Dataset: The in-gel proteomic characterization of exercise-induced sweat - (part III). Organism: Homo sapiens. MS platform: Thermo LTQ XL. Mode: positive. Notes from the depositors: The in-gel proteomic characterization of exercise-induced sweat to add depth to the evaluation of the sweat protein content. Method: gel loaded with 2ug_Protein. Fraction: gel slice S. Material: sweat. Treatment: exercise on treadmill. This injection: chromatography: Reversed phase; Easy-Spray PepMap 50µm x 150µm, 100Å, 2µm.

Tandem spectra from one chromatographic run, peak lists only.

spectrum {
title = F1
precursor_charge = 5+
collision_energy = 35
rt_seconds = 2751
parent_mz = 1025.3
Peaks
1225.0, 100; 1171.4, 40; 1110.9, 29; 1143.1, 20; 1196.2, 13
1220.5, 5
}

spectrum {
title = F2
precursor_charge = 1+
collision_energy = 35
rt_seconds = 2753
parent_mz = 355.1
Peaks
267.0, 100; 284.9, 15; 337.0, 6; 339.1, 4
}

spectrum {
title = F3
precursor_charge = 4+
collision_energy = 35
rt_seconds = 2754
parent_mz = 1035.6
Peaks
959.1, 100; 1437.9, 82; 1202.1, 65; 953.4, 61; 1201.3, 53
951.4, 41; 1259.0, 40; 1438.6, 35; 758.4, 34; 1265.8, 29
1293.9, 28; 932.9, 28; 1019.6, 28; 1065.6, 27; 1115.9, 27
1023.4, 26; 1203.0, 26; 1251.2, 26; 1249.0, 26; 1332.5, 24
1250.2, 23; 947.1, 22
}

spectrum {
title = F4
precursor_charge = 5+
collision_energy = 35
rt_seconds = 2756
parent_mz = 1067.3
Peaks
1205.4, 100; 1201.1, 49; 1037.3, 48; 1335.1, 41; 1162.0, 41
1183.8, 36; 1001.2, 28; 1034.0, 27; 1183.1, 25; 1002.0, 24
953.1, 20; 1038.1, 20; 1045.7, 16; 1040.7, 16; 959.1, 15
1202.0, 15; 1055.0, 13; 1034.7, 13; 1258.9, 12; 1394.9, 12
1437.6, 12; 1272.5, 12
}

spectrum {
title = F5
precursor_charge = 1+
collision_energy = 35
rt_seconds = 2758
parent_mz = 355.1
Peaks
267.0, 100; 284.9, 16; 337.0, 6
}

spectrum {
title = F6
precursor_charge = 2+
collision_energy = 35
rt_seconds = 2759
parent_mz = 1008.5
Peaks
836.9, 100; 951.5, 90; 932.6, 47; 1045.6, 46; 1201.8, 41
971.7, 36; 1084.6, 24; 991.4, 21; 992.3, 21; 1202.8, 20
758.5, 19; 845.5, 19; 933.6, 18; 1046.7, 17; 1314.9, 16
942.6, 14; 780.2, 13; 894.1, 12; 972.7, 12; 1315.9, 11
990.5, 11; 1085.6, 10
}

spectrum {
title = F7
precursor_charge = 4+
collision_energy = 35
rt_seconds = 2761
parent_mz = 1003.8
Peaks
959.1, 100; 1201.5, 43; 1143.4, 35; 1111.3, 32; 952.7, 30
1055.9, 29; 990.1, 28; 983.8, 28; 1137.9, 26; 1437.8, 21
1171.5, 20; 805.9, 20; 1138.8, 20; 951.4, 19; 1079.4, 18
1119.7, 17; 933.5, 17; 984.7, 16; 1065.6, 16; 1196.4, 14
932.5, 14; 1202.2, 14
}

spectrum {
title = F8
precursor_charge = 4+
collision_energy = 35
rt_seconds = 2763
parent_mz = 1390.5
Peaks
1480.8, 100; 1438.1, 94; 1202.0, 81; 1316.2, 78; 1632.8, 76
1594.7, 66; 1343.6, 55; 1505.7, 54; 1670.8, 52; 1481.6, 52
1334.9, 51; 1561.6, 44; 1556.3, 43; 1627.1, 39; 1201.4, 36
1524.3, 34; 951.4, 34; 836.9, 32; 1045.8, 31; 1468.9, 28
1429.1, 28; 1767.4, 28
}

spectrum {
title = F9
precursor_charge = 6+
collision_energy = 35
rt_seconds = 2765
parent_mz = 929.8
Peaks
758.5, 100; 907.0, 94; 1138.4, 84; 1205.3, 84; 858.5, 83
1144.4, 73; 1133.5, 70; 903.5, 67; 960.7, 57; 1200.8, 50
998.9, 49; 1110.6, 47; 882.2, 41; 1296.9, 37; 896.6, 35
911.1, 33; 1183.5, 32; 1161.7, 32; 968.4, 30; 1182.0, 28
854.1, 27; 972.9, 24
}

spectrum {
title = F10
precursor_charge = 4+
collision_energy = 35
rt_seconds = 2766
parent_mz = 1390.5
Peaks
1437.6, 100; 1627.2, 74; 1480.6, 61; 1594.8, 60; 1201.5, 56
1633.3, 53; 1562.1, 49; 951.5, 48; 1632.7, 45; 1523.8, 43
1045.8, 43; 1549.3, 40; 1670.6, 40; 1438.8, 40; 1556.0, 40
1506.3, 39; 1475.0, 36; 1561.5, 32; 932.7, 31; 1589.3, 31
1251.5, 30; 1579.9, 26
}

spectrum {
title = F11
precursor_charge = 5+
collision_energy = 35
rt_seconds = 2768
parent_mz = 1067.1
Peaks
1034.2, 100; 1205.1, 91; 1161.8, 75; 1000.9, 59; 1183.3, 54
1037.3, 49; 1334.9, 48; 1182.5, 48; 1437.4, 28; 953.1, 26
958.7, 23; 1291.9, 23; 1029.9, 21; 1251.0, 20; 933.7, 20
1258.9, 19; 1165.2, 19; 952.3, 19; 1048.7, 19; 1249.6, 17
1046.6, 17; 973.2, 17
}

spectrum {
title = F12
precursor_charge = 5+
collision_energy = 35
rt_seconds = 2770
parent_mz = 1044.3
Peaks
1200.6, 100; 1204.9, 85; 1017.8, 81; 1026.6, 70; 1161.4, 69
1137.3, 66; 1201.2, 64; 1011.2, 50; 1183.4, 46; 1162.1, 46
1016.5, 45; 972.9, 42; 1247.4, 38; 1196.0, 38; 1019.9, 37
1057.8, 34; 1210.1, 33; 930.5, 31; 997.6, 29; 1209.0, 29
1085.7, 28; 1062.3, 26
}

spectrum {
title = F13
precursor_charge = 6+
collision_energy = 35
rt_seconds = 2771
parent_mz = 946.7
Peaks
927.4, 100; 1036.0, 72; 932.1, 57; 1134.6, 51; 928.4, 50
900.7, 50; 854.4, 45; 829.7, 45; 907.7, 44; 1139.7, 42
1072.5, 42; 831.8, 41; 985.4, 40; 1128.2, 39; 934.6, 32
1352.6, 32; 1268.9, 32; 1125.5, 32; 990.4, 30; 930.0, 28
1175.6, 27; 1236.4, 27
}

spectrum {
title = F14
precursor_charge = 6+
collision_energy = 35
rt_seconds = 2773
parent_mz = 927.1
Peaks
1201.5, 100; 904.0, 70; 758.5, 50; 1138.3, 48; 1144.5, 48
1179.6, 46; 858.6, 44; 1157.8, 44; 779.9, 40; 900.5, 39
1196.8, 35; 957.7, 35; 968.3, 34; 882.4, 34; 1129.7, 30
972.7, 29; 1296.9, 28; 1111.0, 27; 1009.0, 27; 854.1, 21
845.5, 21; 968.9, 21
}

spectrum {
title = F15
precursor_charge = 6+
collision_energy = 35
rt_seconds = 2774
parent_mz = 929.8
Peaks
1205.4, 100; 758.5, 80; 960.9, 64; 903.7, 62; 1201.0, 59
1133.6, 56; 906.9, 53; 858.7, 53; 1138.3, 51; 1144.7, 44
998.9, 43; 882.4, 36; 1182.2, 31; 1183.5, 31; 854.2, 30
896.6, 30; 1037.3, 28; 1162.0, 27; 907.5, 26; 1220.6, 23
1111.1, 23; 968.6, 22
}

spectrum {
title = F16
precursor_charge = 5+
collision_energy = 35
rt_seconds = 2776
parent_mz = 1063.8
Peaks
1201.2, 100; 1179.4, 78; 1157.8, 46; 1034.1, 22; 1196.7, 19
1129.5, 16; 1037.6, 9; 1234.3, 9; 1268.5, 9; 1243.2, 7
1026.8, 6; 1259.5, 6; 515.3, 6; 602.4, 6; 1007.9, 5
1175.2, 5; 959.3, 4; 1192.4, 4; 1004.4, 4; 1255.1, 4
}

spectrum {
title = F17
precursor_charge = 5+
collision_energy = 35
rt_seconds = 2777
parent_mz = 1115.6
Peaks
1103.4, 100; 1099.3, 54; 1229.2, 44; 1100.1, 38; 1213.0, 25
1257.5, 23; 964.4, 21; 958.9, 20; 1343.3, 17; 1094.6, 17
1209.4, 16; 943.0, 16; 1344.1, 16; 1266.0, 14; 1159.6, 14
1270.0, 13; 1445.8, 13; 1285.9, 13; 1200.6, 13; 1175.8, 12
1053.9, 12; 1043.7, 12
}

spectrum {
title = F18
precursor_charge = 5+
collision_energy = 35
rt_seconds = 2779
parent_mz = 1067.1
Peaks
1034.0, 100; 1205.2, 98; 1037.2, 67; 1201.1, 62; 1334.9, 60
1183.4, 59; 1001.3, 56; 952.3, 54; 1259.4, 46; 1049.0, 45
1051.8, 41; 1182.5, 38; 1111.3, 36; 1038.2, 32; 1161.9, 31
1053.5, 30; 1050.7, 29; 1015.2, 28; 1437.6, 28; 1165.2, 27
1394.9, 25; 1035.3, 25
}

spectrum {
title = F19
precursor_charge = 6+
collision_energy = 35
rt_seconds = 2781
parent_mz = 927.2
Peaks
1201.4, 100; 903.9, 69; 973.0, 56; 858.7, 54; 1138.6, 47
1144.3, 44; 780.3, 44; 968.6, 42; 758.5, 41; 900.3, 39
1157.7, 37; 1179.6, 33; 1130.0, 32; 882.4, 31; 1110.7, 30
1296.7, 29; 1196.6, 29; 1033.9, 29; 1008.8, 29; 957.6, 27
1001.2, 25; 990.9, 25
}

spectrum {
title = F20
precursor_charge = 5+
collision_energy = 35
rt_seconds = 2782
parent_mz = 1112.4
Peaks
1224.9, 100; 1053.3, 80; 1282.0, 72; 1171.6, 67; 1225.6, 62
959.4, 60; 1201.7, 60; 1253.2, 53; 1196.5, 51; 1343.6, 48
1437.6, 48; 1438.6, 40; 1045.8, 36; 1202.6, 36; 836.9, 36
951.4, 32; 958.7, 30; 932.6, 29; 1335.1, 28; 1221.1, 26
1220.4, 25; 1258.5, 24
}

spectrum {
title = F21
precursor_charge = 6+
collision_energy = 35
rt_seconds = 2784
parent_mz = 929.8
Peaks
907.2, 100; 758.6, 97; 1205.5, 86; 960.8, 80; 903.5, 80
1200.9, 73; 1133.8, 67; 1138.5, 56; 858.7, 51; 999.0, 51
1144.7, 49; 1161.9, 46; 882.3, 37; 896.6, 35; 968.7, 35
854.1, 34; 1110.6, 33; 900.1, 30; 973.1, 28; 1183.4, 26
910.9, 25; 1038.0, 24
}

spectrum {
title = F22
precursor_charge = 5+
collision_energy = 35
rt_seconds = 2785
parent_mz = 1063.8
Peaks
1201.2, 100; 1179.4, 98; 1157.7, 39; 1196.8, 27; 1034.0, 23
1129.6, 13; 1037.6, 13; 1158.5, 10; 1255.3, 9; 602.4, 8
1045.8, 8; 1334.4, 8; 1268.6, 8; 1243.2, 8; 1297.2, 7
1026.6, 7; 1175.1, 6; 1202.1, 6; 1259.7, 6; 515.3, 6
1007.9, 5; 1047.9, 5
}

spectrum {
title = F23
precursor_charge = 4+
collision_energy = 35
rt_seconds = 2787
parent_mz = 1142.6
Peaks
1437.9, 100; 959.0, 50; 1127.5, 46; 1201.6, 41; 1438.9, 30
1045.6, 28; 1202.6, 28; 953.1, 25; 932.5, 23; 1213.4, 22
951.3, 22; 1332.3, 22; 1428.8, 20; 1175.7, 19; 1126.7, 18
836.7, 18; 1258.9, 18; 1436.9, 17; 1111.3, 17; 845.5, 17
1338.2, 17; 1122.9, 16
}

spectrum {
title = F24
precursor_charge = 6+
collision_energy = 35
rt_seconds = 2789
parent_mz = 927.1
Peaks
904.0, 100; 1129.8, 65; 900.4, 54; 1138.5, 52; 1201.3, 51
968.2, 35; 972.9, 35; 1144.2, 33; 758.6, 31; 904.8, 30
858.8, 30; 1296.8, 27; 780.3, 27; 1157.8, 27; 1196.9, 26
912.6, 26; 882.2, 24; 1182.2, 23; 964.4, 23; 990.9, 20
836.6, 20; 1008.7, 19
}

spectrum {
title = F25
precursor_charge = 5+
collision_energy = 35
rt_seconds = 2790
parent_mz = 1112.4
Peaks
1225.2, 100; 959.2, 79; 1253.5, 69; 1201.9, 52; 1171.7, 51
1282.0, 50; 1196.7, 48; 1437.7, 46; 1053.0, 45; 1053.8, 42
1045.7, 39; 932.7, 37; 1224.6, 36; 1334.7, 33; 1343.3, 31
1344.1, 31; 1438.6, 30; 1220.5, 26; 1196.0, 25; 1289.2, 25
1332.5, 25; 1221.1, 25
}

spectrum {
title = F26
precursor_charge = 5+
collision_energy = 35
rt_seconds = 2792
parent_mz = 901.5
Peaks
1090.4, 100; 870.2, 33; 1144.2, 31; 854.0, 31; 961.6, 25
882.0, 25; 889.3, 23; 1033.7, 20; 858.6, 19; 1062.1, 18
1001.1, 18; 875.3, 17; 1138.2, 16; 996.5, 13; 883.4, 13
876.6, 12; 1110.2, 11; 1086.3, 11; 1110.9, 11; 887.8, 10
972.9, 10; 870.9, 10
}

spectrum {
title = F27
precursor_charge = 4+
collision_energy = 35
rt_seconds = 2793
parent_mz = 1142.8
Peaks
1438.1, 100; 1202.0, 79; 1045.7, 79; 1437.2, 74; 1127.4, 56
1213.2, 54; 958.8, 54; 1259.5, 53; 932.6, 51; 1126.6, 40
1332.1, 39; 1251.4, 37; 1236.1, 37; 1129.9, 36; 1201.3, 35
1111.1, 35; 951.8, 33; 1288.9, 33; 837.0, 33; 1438.8, 32
1428.9, 31; 1389.6, 30
}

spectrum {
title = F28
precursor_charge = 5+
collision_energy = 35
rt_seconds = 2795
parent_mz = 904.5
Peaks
1144.1, 100; 1090.2, 94; 1110.7, 78; 1138.2, 77; 882.0, 68
875.5, 65; 975.7, 58; 1062.2, 54; 858.6, 51; 1182.2, 50
886.3, 47; 849.6, 44; 1033.8, 36; 871.6, 35; 890.6, 35
1176.0, 34; 854.3, 34; 1073.1, 33; 1296.9, 33; 858.0, 33
972.8, 30; 889.0, 30
}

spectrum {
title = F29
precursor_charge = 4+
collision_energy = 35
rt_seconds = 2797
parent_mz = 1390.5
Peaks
1594.9, 100; 1481.0, 85; 1201.5, 80; 1561.5, 68; 1633.4, 66
951.4, 63; 1506.1, 62; 1438.8, 58; 1524.1, 55; 1594.3, 55
1670.5, 45; 1375.3, 41; 1438.0, 39; 932.7, 39; 1045.7, 34
1316.1, 33; 1225.1, 32; 1335.6, 32; 1703.3, 31; 1830.7, 29
1556.4, 29; 1673.1, 27
}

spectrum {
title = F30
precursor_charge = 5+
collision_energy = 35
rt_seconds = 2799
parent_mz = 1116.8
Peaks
1281.8, 100; 1053.2, 93; 959.6, 80; 1102.3, 79; 1196.1, 77
1171.4, 75; 1438.1, 72; 1201.5, 65; 1105.8, 59; 1225.0, 58
1259.5, 56; 952.3, 55; 1045.6, 50; 1220.7, 49; 932.6, 48
958.6, 48; 1252.9, 45; 1054.5, 43; 1203.4, 42; 1225.6, 42
953.9, 41; 951.3, 41
}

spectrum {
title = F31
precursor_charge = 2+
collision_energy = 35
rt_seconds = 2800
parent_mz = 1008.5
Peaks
951.5, 100; 836.9, 73; 1045.7, 45; 932.7, 43; 971.6, 41
1201.9, 32; 992.4, 24; 845.5, 23; 1202.9, 19; 758.6, 16
1084.8, 15; 780.4, 15; 933.7, 15; 1046.7, 15; 990.7, 14
1314.8, 14; 991.6, 13; 972.5, 11; 894.6, 11; 1427.9, 10
943.3, 10; 1201.3, 9
}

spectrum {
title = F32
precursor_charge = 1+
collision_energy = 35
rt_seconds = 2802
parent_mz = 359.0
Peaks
341.2, 100; 340.5, 32; 269.2, 18; 270.1, 13; 326.9, 12
271.1, 9; 342.3, 7; 359.0, 6; 268.2, 6; 314.8, 5
339.0, 5; 265.1, 5; 317.3, 5; 245.1, 4; 287.1, 4
300.0, 4
}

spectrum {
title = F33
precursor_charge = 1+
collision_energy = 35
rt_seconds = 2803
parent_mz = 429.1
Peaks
341.0, 100; 411.1, 8; 358.7, 7; 318.9, 4
}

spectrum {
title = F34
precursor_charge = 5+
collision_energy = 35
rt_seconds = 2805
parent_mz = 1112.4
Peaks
1225.3, 100; 1053.3, 98; 1196.2, 64; 1224.6, 63; 1201.9, 59
958.9, 55; 1171.8, 54; 1437.7, 50; 1253.2, 47; 1438.5, 42
1281.6, 41; 1045.7, 41; 1343.5, 39; 932.6, 34; 1332.3, 29
1266.1, 29; 1282.3, 27; 1167.5, 27; 951.5, 27; 836.9, 27
1344.3, 27; 953.4, 26
}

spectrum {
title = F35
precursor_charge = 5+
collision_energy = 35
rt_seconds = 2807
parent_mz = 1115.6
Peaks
1103.4, 100; 1100.0, 57; 1099.2, 55; 1229.3, 54; 1056.4, 34
1343.6, 30; 964.3, 27; 1257.2, 25; 1285.8, 25; 1212.9, 25
1200.6, 24; 1175.4, 21; 1096.4, 21; 1224.6, 21; 959.2, 19
1147.2, 18; 1334.6, 18; 1184.4, 17; 1257.9, 16; 1445.6, 15
1266.6, 15; 1052.9, 15
}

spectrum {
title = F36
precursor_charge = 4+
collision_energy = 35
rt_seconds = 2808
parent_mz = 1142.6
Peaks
1437.7, 100; 1438.6, 54; 1201.4, 38; 932.6, 32; 1045.7, 30
958.8, 28; 1127.1, 27; 1429.0, 25; 1202.2, 23; 848.2, 22
951.5, 22; 1251.4, 22; 1213.3, 19; 845.8, 18; 1439.5, 18
1288.8, 17; 1075.5, 17; 758.6, 17; 1338.6, 17; 1332.6, 16
1076.6, 16; 1046.7, 15
}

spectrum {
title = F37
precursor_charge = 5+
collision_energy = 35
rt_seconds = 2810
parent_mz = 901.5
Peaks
1090.3, 100; 1110.7, 50; 870.1, 42; 1062.0, 28; 961.4, 26
882.0, 26; 1138.4, 24; 1072.7, 21; 1033.9, 20; 1057.8, 20
854.1, 20; 883.1, 19; 1053.8, 16; 1086.1, 14; 1001.0, 14
1144.3, 14; 858.6, 14; 871.0, 13; 1139.3, 12; 1102.1, 12
889.2, 11; 1133.6, 11
}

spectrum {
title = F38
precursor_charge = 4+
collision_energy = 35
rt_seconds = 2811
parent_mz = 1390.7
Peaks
1594.6, 100; 1437.6, 76; 1632.9, 67; 951.7, 61; 1555.9, 56
1374.8, 56; 1201.3, 56; 1523.6, 56; 1480.4, 54; 1505.2, 52
1334.5, 44; 836.8, 43; 1438.7, 39; 1251.3, 35; 1517.4, 33
1315.1, 32; 1518.2, 30; 1366.2, 28; 1202.1, 27; 1580.5, 27
1225.3, 26; 1372.7, 26
}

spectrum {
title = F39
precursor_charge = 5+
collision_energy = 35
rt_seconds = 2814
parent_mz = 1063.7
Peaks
1201.2, 100; 1179.5, 61; 1158.0, 28; 1157.4, 22; 1196.8, 17
1034.1, 16; 1183.7, 14; 1046.9, 14; 953.4, 14; 1259.5, 11
1026.4, 9; 1045.8, 8; 1035.1, 8; 1243.4, 8; 1129.7, 7
1263.9, 7; 758.7, 7; 1159.6, 7; 1033.0, 6; 965.3, 6
1211.9, 6; 1047.6, 6
}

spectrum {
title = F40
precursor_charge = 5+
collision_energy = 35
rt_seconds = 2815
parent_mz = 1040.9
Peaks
1157.9, 100; 1200.7, 78; 1201.5, 67; 1197.0, 53; 1179.4, 47
1024.4, 41; 1205.2, 28; 1008.0, 26; 1196.2, 19; 1020.2, 18
1206.1, 17; 1192.1, 15; 943.7, 14; 1208.9, 12; 1129.5, 12
1161.4, 12; 1011.1, 12; 1028.8, 11; 1334.9, 11; 1022.4, 11
1143.4, 11; 1166.6, 11
}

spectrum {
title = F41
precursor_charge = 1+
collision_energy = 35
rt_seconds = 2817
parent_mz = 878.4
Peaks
861.5, 100; 860.6, 70; 765.4, 58; 850.5, 57; 859.9, 21
833.5, 16; 843.5, 13; 761.5, 12; 849.8, 12; 551.3, 10
763.6, 9; 832.5, 8; 741.4, 8; 779.5, 8; 664.5, 8
733.4, 7; 834.5, 7; 666.4, 7; 650.5, 7; 762.3, 6
651.5, 6; 480.3, 5
}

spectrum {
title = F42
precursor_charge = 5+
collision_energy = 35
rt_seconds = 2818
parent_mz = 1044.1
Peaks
1204.8, 100; 1161.4, 59; 1162.1, 55; 1208.8, 36; 1199.9, 35
1182.9, 33; 1013.1, 26; 1027.7, 25; 1205.5, 24; 1183.7, 23
1238.7, 20; 1344.0, 20; 1200.9, 19; 1026.7, 19; 1209.8, 18
1157.4, 17; 1024.7, 17; 1196.4, 14; 1166.4, 13; 1029.2, 13
1135.8, 13; 1186.9, 13
}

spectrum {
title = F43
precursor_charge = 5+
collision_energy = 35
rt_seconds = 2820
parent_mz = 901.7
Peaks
1090.4, 100; 858.6, 59; 882.3, 47; 854.2, 43; 1062.2, 35
1138.5, 31; 870.5, 31; 875.5, 28; 961.5, 26; 1110.6, 22
1143.9, 21; 883.6, 20; 997.0, 15; 1086.2, 14; 968.5, 13
877.8, 13; 1111.3, 13; 1033.8, 10; 1029.6, 10; 889.5, 10
992.0, 10; 1296.6, 9
}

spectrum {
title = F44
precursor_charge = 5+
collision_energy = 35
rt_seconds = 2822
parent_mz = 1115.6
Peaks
1103.4, 100; 1099.8, 96; 1228.9, 47; 1056.4, 32; 1285.9, 30
1257.5, 29; 1213.0, 29; 1445.6, 25; 1200.7, 24; 1175.4, 24
1241.4, 23; 964.3, 23; 1269.8, 17; 1199.6, 17; 1209.3, 17
1096.1, 16; 1343.2, 16; 1229.6, 16; 1225.1, 16; 1266.5, 15
959.4, 15; 1045.6, 15
}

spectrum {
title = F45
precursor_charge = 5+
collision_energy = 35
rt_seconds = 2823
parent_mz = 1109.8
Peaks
1221.5, 100; 1249.9, 49; 1045.8, 45; 1050.2, 44; 1192.6, 40
1220.6, 34; 1167.4, 32; 1278.5, 30; 1344.4, 27; 954.2, 27
1188.2, 27; 1430.1, 27; 1139.6, 26; 1277.8, 26; 953.4, 25
1168.4, 23; 1335.0, 23; 1154.1, 22; 932.6, 20; 1246.5, 20
1431.1, 19; 1046.9, 19
}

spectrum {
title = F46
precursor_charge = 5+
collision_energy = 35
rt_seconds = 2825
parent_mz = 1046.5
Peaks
1208.3, 100; 1165.1, 82; 1028.7, 82; 1190.9, 51; 1029.8, 46
1137.1, 42; 1136.3, 38; 1164.1, 31; 1017.0, 30; 1207.5, 27
1030.6, 25; 1127.7, 24; 1213.0, 22; 968.9, 22; 1010.7, 21
1002.8, 20; 1026.7, 19; 975.8, 19; 995.1, 18; 1450.3, 17
999.0, 17; 965.5, 17
}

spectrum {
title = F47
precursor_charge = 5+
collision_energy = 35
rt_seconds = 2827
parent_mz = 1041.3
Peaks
1201.4, 100; 1205.8, 39; 1020.6, 38; 1161.9, 37; 1024.1, 26
1234.4, 25; 1133.8, 25; 1166.0, 24; 1183.1, 24; 1025.2, 23
1157.6, 23; 1008.7, 20; 1022.7, 19; 1459.5, 19; 957.5, 17
1272.9, 16; 1217.5, 16; 1011.6, 15; 1200.7, 15; 1203.9, 15
1014.5, 15; 1172.6, 14
}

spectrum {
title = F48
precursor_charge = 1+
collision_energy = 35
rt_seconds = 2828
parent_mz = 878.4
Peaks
861.5, 100; 860.4, 96; 765.3, 67; 850.6, 54; 551.4, 17
833.5, 16; 761.4, 15; 843.6, 15; 692.4, 14; 850.0, 13
664.2, 12; 763.5, 11; 779.3, 10; 650.3, 9; 579.4, 9
744.5, 7; 749.5, 7; 832.7, 6; 863.1, 6; 666.3, 6
842.6, 6; 651.4, 6
}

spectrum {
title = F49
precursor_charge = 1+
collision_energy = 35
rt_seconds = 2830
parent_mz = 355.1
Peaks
267.0, 100; 284.9, 17; 337.1, 5
}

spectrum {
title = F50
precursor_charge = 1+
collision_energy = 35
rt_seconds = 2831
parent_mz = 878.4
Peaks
860.7, 100; 861.6, 75; 850.6, 61; 765.5, 53; 833.7, 25
843.6, 17; 859.9, 17; 551.5, 16; 779.7, 13; 761.4, 11
650.5, 10; 664.4, 10; 842.4, 9; 832.5, 9; 666.3, 8
749.6, 8; 763.5, 8; 692.5, 7; 764.5, 7; 748.3, 7
747.5, 6; 480.3, 6
}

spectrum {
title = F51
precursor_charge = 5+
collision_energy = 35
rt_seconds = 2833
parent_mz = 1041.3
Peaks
1024.8, 100; 1020.3, 99; 1201.2, 57; 1205.8, 51; 1113.0, 45
1024.1, 41; 1183.2, 41; 1390.6, 37; 1157.3, 31; 992.2, 29
1019.1, 28; 999.9, 27; 1196.5, 25; 1161.4, 24; 1011.0, 24
1204.3, 23; 932.7, 22; 1205.1, 22; 1026.0, 22; 1013.4, 21
960.4, 21; 1318.7, 21
}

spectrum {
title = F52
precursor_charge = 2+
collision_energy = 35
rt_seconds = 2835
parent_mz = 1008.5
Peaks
951.1, 100; 932.5, 75; 1045.6, 73; 836.7, 71; 971.6, 64
1201.7, 62; 992.4, 44; 845.6, 39; 758.5, 38; 951.9, 38
1084.6, 33; 1314.9, 32; 991.5, 32; 1202.8, 22; 1171.7, 21
933.7, 20; 1046.7, 19; 827.7, 19; 780.1, 18; 1240.8, 17
986.5, 16; 1427.9, 15
}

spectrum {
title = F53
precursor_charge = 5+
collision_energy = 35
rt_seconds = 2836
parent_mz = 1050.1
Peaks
1212.4, 100; 1168.8, 31; 1003.6, 22; 1032.1, 20; 1208.2, 19
1139.7, 19; 1018.4, 17; 1075.4, 16; 991.1, 14; 920.7, 14
1140.6, 13; 1242.6, 13; 1012.0, 12; 1016.6, 12; 1111.1, 12
1569.3, 11; 1094.7, 11; 1307.1, 10; 1167.5, 10; 1116.6, 10
1074.1, 9; 934.9, 8
}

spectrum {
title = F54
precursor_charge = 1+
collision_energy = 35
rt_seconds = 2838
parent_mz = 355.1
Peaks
267.0, 100; 284.8, 15; 336.9, 7; 339.1, 4
}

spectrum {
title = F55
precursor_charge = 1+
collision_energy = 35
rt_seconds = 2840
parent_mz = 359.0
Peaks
341.0, 100; 270.0, 22; 340.4, 20; 269.1, 19; 342.2, 13
358.7, 12; 271.1, 11; 327.0, 10; 212.0, 7; 315.1, 7
268.0, 7; 318.0, 7; 323.1, 5; 265.1, 5; 287.9, 4
}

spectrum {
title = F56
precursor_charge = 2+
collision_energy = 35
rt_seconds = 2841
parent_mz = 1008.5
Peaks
836.9, 100; 951.1, 84; 932.6, 67; 951.8, 64; 1045.6, 60
971.6, 58; 1201.8, 54; 1046.6, 33; 845.6, 31; 1084.7, 31
1202.8, 29; 758.5, 28; 780.1, 27; 933.7, 25; 991.4, 23
1315.0, 21; 1085.7, 20; 943.0, 19; 1171.8, 18; 992.3, 17
972.6, 17; 846.6, 14
}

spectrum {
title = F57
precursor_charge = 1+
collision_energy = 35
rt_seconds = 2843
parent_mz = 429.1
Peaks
341.1, 100; 358.5, 11; 411.1, 11; 318.9, 7
}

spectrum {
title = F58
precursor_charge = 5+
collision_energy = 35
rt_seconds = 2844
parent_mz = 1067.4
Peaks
1183.5, 100; 1334.8, 67; 1205.4, 63; 1200.8, 48; 1034.3, 42
1045.9, 36; 1437.6, 34; 951.5, 33; 1429.2, 32; 1044.9, 30
838.5, 29; 1258.9, 29; 1258.0, 27; 1029.5, 26; 1199.0, 26
952.6, 25; 1161.9, 24; 1048.9, 24; 1229.7, 24; 1332.0, 24
998.4, 23; 1149.9, 23
}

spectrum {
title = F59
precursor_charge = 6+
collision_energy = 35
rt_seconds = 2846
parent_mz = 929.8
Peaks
1205.3, 100; 758.5, 96; 907.0, 84; 1133.6, 70; 960.8, 63
1200.8, 62; 903.5, 62; 858.6, 49; 1144.3, 49; 1161.8, 44
1183.6, 43; 882.3, 42; 1037.6, 41; 1110.6, 40; 1181.9, 38
1138.6, 38; 911.1, 32; 896.6, 32; 998.5, 29; 899.9, 29
968.5, 29; 1220.4, 27
}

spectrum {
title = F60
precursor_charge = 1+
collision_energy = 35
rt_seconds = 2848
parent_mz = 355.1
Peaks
267.0, 100; 284.8, 17; 337.1, 6; 339.1, 5
}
